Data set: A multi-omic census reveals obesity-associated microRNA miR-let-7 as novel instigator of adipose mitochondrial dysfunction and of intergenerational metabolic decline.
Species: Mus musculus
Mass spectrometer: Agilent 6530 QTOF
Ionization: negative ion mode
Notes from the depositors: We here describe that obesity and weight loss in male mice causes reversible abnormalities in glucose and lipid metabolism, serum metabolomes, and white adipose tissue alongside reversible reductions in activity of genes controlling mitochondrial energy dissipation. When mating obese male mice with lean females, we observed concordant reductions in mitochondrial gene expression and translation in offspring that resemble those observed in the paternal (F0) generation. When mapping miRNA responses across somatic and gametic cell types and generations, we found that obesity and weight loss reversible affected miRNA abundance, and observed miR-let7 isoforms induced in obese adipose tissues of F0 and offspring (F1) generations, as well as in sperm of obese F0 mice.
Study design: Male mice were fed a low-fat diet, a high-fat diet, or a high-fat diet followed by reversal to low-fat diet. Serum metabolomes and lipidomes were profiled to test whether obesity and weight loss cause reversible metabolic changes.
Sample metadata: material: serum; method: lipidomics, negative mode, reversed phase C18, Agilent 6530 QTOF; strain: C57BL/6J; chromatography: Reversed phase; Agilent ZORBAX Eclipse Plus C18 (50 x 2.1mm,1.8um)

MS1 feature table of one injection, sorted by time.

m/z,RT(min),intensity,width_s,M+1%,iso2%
179.061,14.31,1.1e3,5,-,-
512.355,14.31,1.1e3,5,-,-
916.014,14.31,1.1e3,4,-,-
941.015,14.31,1.1e3,19,-,-
265.147,14.32,2.2e3,18,-,-
359.186,14.32,1.4e3,4,-,-
704.004,14.32,1.1e3,5,-,-
226.982,14.33,1.1e3,35,-,-
170.007,14.33,1.1e3,15,-,-
202.036,14.33,1.1e3,5,-,-
159.076,14.34,2.8e3,11,-,-
265.149,14.35,1.6e3,4,-,-
203.102,14.35,1.2e3,7,-,-
322.989,14.35,1.1e3,3,-,-
400.145,14.36,1.2e3,13,-,-
203.096,14.36,1.1e3,5,-,-
212.096,14.38,1.2e3,4,-,-
358.997,14.39,2.4e3,5,-,-
265.145,14.39,1.9e3,3,-,-
613.008,14.39,1.7e3,6,-,-
195.082,14.40,1.3e3,2,-,-
146.967,14.40,1.3e3,9,-,-
857.009,14.42,1.5e3,61,-,-
289.016,14.43,1.3e3,4,-,-
202.033,14.43,1.1e3,2,-,-
301.005,14.44,1.3e3,7,-,-
827.029,14.44,1.3e3,13,-,-
909.017,14.45,1.2e3,2,-,-
480.981,14.45,1.1e3,5,-,-
457.000,14.45,1.7e3,19,-,-
226.979,14.45,1.3e3,4,-,-
